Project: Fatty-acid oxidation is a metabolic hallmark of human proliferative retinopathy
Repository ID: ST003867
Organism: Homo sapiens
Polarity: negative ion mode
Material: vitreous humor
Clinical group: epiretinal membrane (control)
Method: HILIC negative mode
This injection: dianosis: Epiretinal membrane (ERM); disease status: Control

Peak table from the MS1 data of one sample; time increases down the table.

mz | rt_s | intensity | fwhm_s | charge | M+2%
456.017 | 177 | 3.1e5 | 2 | - | -
387.052 | 177 | 2.1e5 | 6 | - | -
175.051 | 177 | 2.1e5 | 3 | - | -
492.286 | 178 | 3.0e5 | 3 | - | -
136.991 | 178 | 1.8e5 | 3 | - | -
122.022 | 178 | 3.4e5 | 10 | - | -
359.032 | 178 | 9.7e5 | 42 | 1 | -
100.934 | 178 | 3.9e5 | 5 | - | -
312.050 | 178 | 3.8e5 | 6 | - | -
305.041 | 178 | 3.1e5 | 3 | - | -
339.050 | 178 | 2.8e5 | 3 | - | -
305.009 | 178 | 2.7e5 | 3 | - | -
171.139 | 178 | 2.0e5 | 6 | - | -
495.006 | 179 | 2.2e5 | 6 | - | -
331.000 | 179 | 3.7e5 | 8 | - | -
394.054 | 179 | 4.0e5 | 4 | - | -
161.046 | 179 | 1.8e5 | 4 | - | -
537.016 | 179 | 1.3e6 | 31 | - | -
175.035 | 179 | 2.2e5 | 5 | - | -
551.360 | 179 | 1.6e5 | 1 | - | -
435.276 | 180 | 2.8e5 | 3 | - | -
592.029 | 180 | 2.4e5 | 3 | - | -
76.970 | 180 | 2.0e5 | 2 | - | -
277.028 | 180 | 1.5e6 | 44 | 1 | -
231.050 | 180 | 2.8e5 | 5 | - | -
739.003 | 180 | 2.4e5 | 7 | - | -
567.029 | 180 | 4.0e5 | 4 | - | -
414.254 | 180 | 2.5e5 | 3 | - | -
476.056 | 180 | 2.9e5 | 3 | - | -
212.085 | 181 | 3.9e5 | 2 | - | -
112.986 | 181 | 2.3e5 | 6 | - | -
599.381 | 181 | 1.9e5 | 5 | - | -
467.302 | 182 | 3.3e5 | 4 | - | -
266.067 | 182 | 2.1e5 | 2 | - | -
257.046 | 183 | 1.2e6 | 70 | - | -
182.082 | 183 | 8.3e5 | 11 | - | -
492.084 | 183 | 4.8e5 | 7 | - | -
605.041 | 183 | 2.8e5 | 2 | - | -
141.040 | 183 | 2.8e5 | 6 | - | -
538.020 | 183 | 2.6e5 | 2 | - | -
581.371 | 183 | 2.2e5 | 3 | - | -
306.149 | 183 | 2.2e5 | 4 | - | -
141.071 | 183 | 5.6e5 | 54 | - | -
141.002 | 183 | 4.0e5 | 8 | - | -
175.051 | 183 | 2.3e5 | 3 | - | -
328.078 | 183 | 8.0e5 | 6 | - | -
232.059 | 184 | 2.2e5 | 4 | - | -
223.011 | 184 | 2.4e5 | 3 | - | -
334.050 | 184 | 7.1e5 | 6 | - | -
554.372 | 184 | 2.0e5 | 5 | - | -
410.081 | 185 | 5.7e5 | 6 | - | -
212.085 | 185 | 3.7e5 | 4 | - | -
147.045 | 185 | 3.3e5 | 6 | - | -
420.265 | 185 | 2.2e5 | 3 | - | -
574.088 | 185 | 3.3e5 | 4 | - | -
214.079 | 185 | 2.4e5 | 3 | - | -
195.025 | 185 | 4.0e5 | 8 | - | -
580.060 | 185 | 2.6e5 | 3 | - | -
662.064 | 185 | 2.0e5 | 4 | - | -
177.047 | 186 | 2.9e5 | 1 | - | -
498.056 | 186 | 2.9e5 | 5 | - | -
635.359 | 186 | 2.2e5 | 3 | - | -
187.007 | 186 | 4.8e5 | 4 | - | -
201.026 | 186 | 2.0e5 | 1 | - | -
523.037 | 186 | 4.7e5 | 30 | - | -
305.005 | 186 | 4.2e5 | 13 | - | -
305.041 | 186 | 3.3e5 | 3 | - | -
441.035 | 187 | 7.8e5 | 42 | - | -
365.268 | 187 | 5.9e5 | 4 | 1 | -
252.047 | 187 | 3.9e5 | 6 | - | -
374.015 | 187 | 2.9e5 | 3 | - | -
135.031 | 187 | 2.6e5 | 2 | - | -
485.024 | 187 | 2.2e5 | 3 | - | -
285.047 | 187 | 1.9e5 | 3 | - | -
619.023 | 187 | 8.2e5 | 28 | 1 | -
416.053 | 187 | 5.3e5 | 6 | - | -
635.043 | 187 | 4.4e5 | 2 | - | -
717.048 | 187 | 2.3e5 | 2 | - | -
205.054 | 187 | 1.9e5 | 4 | - | -
299.006 | 187 | 1.9e5 | 1 | - | -
82.003 | 188 | 2.5e5 | 2 | - | -
272.089 | 188 | 2.0e5 | 2 | - | -
581.371 | 188 | 2.1e5 | 1 | - | -
399.024 | 188 | 1.8e5 | 5 | - | -
337.236 | 189 | 8.5e5 | 7 | 1 | -
140.963 | 189 | 5.5e5 | 59 | - | -
224.057 | 189 | 3.5e5 | 3 | - | -
305.009 | 189 | 3.3e5 | 4 | - | -
171.139 | 189 | 1.7e5 | 4 | - | -
172.992 | 190 | 1.1e6 | 5 | - | -
419.239 | 190 | 3.1e5 | 4 | - | -
223.011 | 190 | 2.3e5 | 3 | - | -
508.317 | 190 | 2.3e5 | 2 | - | -
212.086 | 190 | 4.5e5 | 4 | - | -
143.991 | 190 | 4.0e5 | 5 | - | -
649.033 | 190 | 3.7e5 | 8 | - | -
236.093 | 190 | 2.8e5 | 2 | - | -
171.028 | 190 | 2.0e5 | 3 | - | -
716.045 | 190 | 6.1e5 | 28 | - | -
213.075 | 190 | 3.6e5 | 7 | - | -
510.025 | 190 | 3.3e5 | 6 | - | -
195.051 | 190 | 3.2e5 | 2 | - | -
141.026 | 191 | 9.3e5 | 22 | - | -
420.265 | 191 | 1.9e5 | 2 | - | -
449.292 | 191 | 6.0e5 | 7 | - | -
292.011 | 191 | 2.7e5 | 5 | - | -
210.008 | 191 | 2.0e5 | 2 | - | -
194.057 | 191 | 6.4e5 | 66 | - | -
701.027 | 191 | 5.4e5 | 21 | - | -
492.991 | 191 | 4.7e5 | 29 | - | -
212.067 | 192 | 4.6e5 | 10 | - | -
346.019 | 193 | 5.0e5 | 6 | - | -
428.023 | 193 | 4.7e5 | 12 | - | -
305.041 | 193 | 3.6e5 | 7 | - | -
331.000 | 193 | 3.3e5 | 4 | - | -
223.011 | 193 | 2.5e5 | 1 | - | -
739.003 | 193 | 3.5e5 | 5 | - | -
201.026 | 193 | 2.1e5 | 2 | - | -
504.996 | 193 | 2.1e5 | 4 | - | -
389.031 | 194 | 1.1e6 | 30 | - | -
271.061 | 194 | 2.6e5 | 3 | - | -
307.028 | 194 | 1.1e6 | 38 | - | -
235.112 | 194 | 3.4e5 | 3 | - | -
387.052 | 194 | 3.1e5 | 27 | - | -
413.004 | 194 | 3.1e5 | 5 | - | -
136.992 | 194 | 3.1e5 | 4 | - | -
581.371 | 194 | 2.2e5 | 3 | - | -
178.088 | 194 | 2.1e5 | 4 | - | -
227.202 | 194 | 4.1e5 | 3 | - | -
463.307 | 194 | 4.0e5 | 9 | - | -
492.286 | 194 | 2.8e5 | 5 | - | -
635.360 | 194 | 2.3e5 | 4 | - | -
673.030 | 195 | 5.0e5 | 14 | - | -
554.371 | 195 | 1.9e5 | 1 | - | -
175.035 | 195 | 2.4e5 | 2 | - | -
456.017 | 195 | 3.0e5 | 3 | - | -
129.056 | 195 | 1.5e6 | 2 | - | -
506.302 | 195 | 2.0e5 | 5 | - | -
591.026 | 196 | 1.1e6 | 35 | - | -
731.037 | 196 | 4.1e5 | 13 | - | -
406.250 | 196 | 2.2e5 | 2 | - | -
253.021 | 196 | 2.2e5 | 2 | - | -
204.086 | 196 | 1.9e5 | 1 | - | -
209.004 | 196 | 1.9e6 | 64 | - | -
455.014 | 196 | 1.6e6 | 38 | - | -
553.037 | 196 | 5.1e5 | 26 | - | -
171.139 | 196 | 2.0e5 | 12 | - | -
656.999 | 196 | 4.6e5 | 22 | - | -
486.315 | 196 | 2.8e5 | 2 | - | -
205.160 | 197 | 1.8e5 | 2 | - | -
110.976 | 197 | 2.9e5 | 4 | - | -
538.020 | 197 | 2.4e5 | 2 | - | -
203.083 | 197 | 1.2e6 | 6 | - | -
212.086 | 197 | 3.7e5 | 3 | - | -
292.011 | 197 | 2.9e5 | 11 | - | -
551.359 | 197 | 1.9e5 | 4 | - | -
509.022 | 198 | 1.8e6 | 40 | - | -
225.024 | 198 | 6.7e5 | 38 | - | -
212.064 | 198 | 4.6e5 | 4 | - | -
499.328 | 198 | 4.2e5 | 2 | - | -
249.977 | 198 | 3.3e5 | 2 | - | -
434.300 | 198 | 3.0e5 | 3 | - | -
70.340 | 198 | 2.6e5 | 12 | - | -
293.062 | 198 | 2.5e5 | 2 | - | -
691.388 | 198 | 2.4e5 | 3 | - | -
199.171 | 198 | 2.0e5 | 4 | - | -
286.105 | 198 | 3.4e5 | 6 | - | -
211.059 | 198 | 1.4e6 | 6 | - | -
390.255 | 198 | 3.0e5 | 3 | - | -
128.005 | 198 | 5.8e5 | 62 | - | -
285.086 | 198 | 5.0e5 | 4 | - | -
305.009 | 198 | 3.1e5 | 2 | - | -
439.307 | 198 | 2.0e5 | 2 | - | -
553.338 | 198 | 1.9e5 | 4 | - | -
215.074 | 199 | 4.2e5 | 11 | - | -
214.079 | 199 | 3.0e5 | 2 | - | -
214.082 | 199 | 3.7e5 | 5 | - | -
264.016 | 199 | 3.1e5 | 1 | - | -
317.021 | 199 | 2.1e5 | 3 | - | -
574.995 | 200 | 5.7e5 | 30 | - | -
212.085 | 200 | 4.0e5 | 10 | - | -
331.000 | 200 | 3.8e5 | 9 | - | -
305.041 | 200 | 3.7e5 | 10 | - | -
223.031 | 200 | 3.5e5 | 25 | - | -
481.318 | 200 | 2.5e5 | 2 | - | -
165.042 | 200 | 2.3e5 | 5 | - | -
246.981 | 200 | 1.9e5 | 3 | - | -
499.328 | 200 | 3.4e5 | 3 | - | -
717.048 | 200 | 2.0e5 | 3 | - | -
115.040 | 200 | 1.8e6 | 8 | - | -
116.973 | 201 | 2.1e5 | 2 | - | -
141.026 | 201 | 9.4e5 | 17 | - | -
209.073 | 201 | 2.1e5 | 4 | - | -
171.028 | 201 | 2.0e5 | 6 | - | -
254.961 | 201 | 1.7e5 | 3 | - | -
197.043 | 202 | 8.2e5 | 8 | - | -
223.009 | 202 | 3.8e5 | 5 | - | -
414.254 | 202 | 2.7e5 | 1 | - | -
158.912 | 202 | 2.3e5 | 4 | - | -
554.372 | 202 | 2.0e5 | 3 | - | -
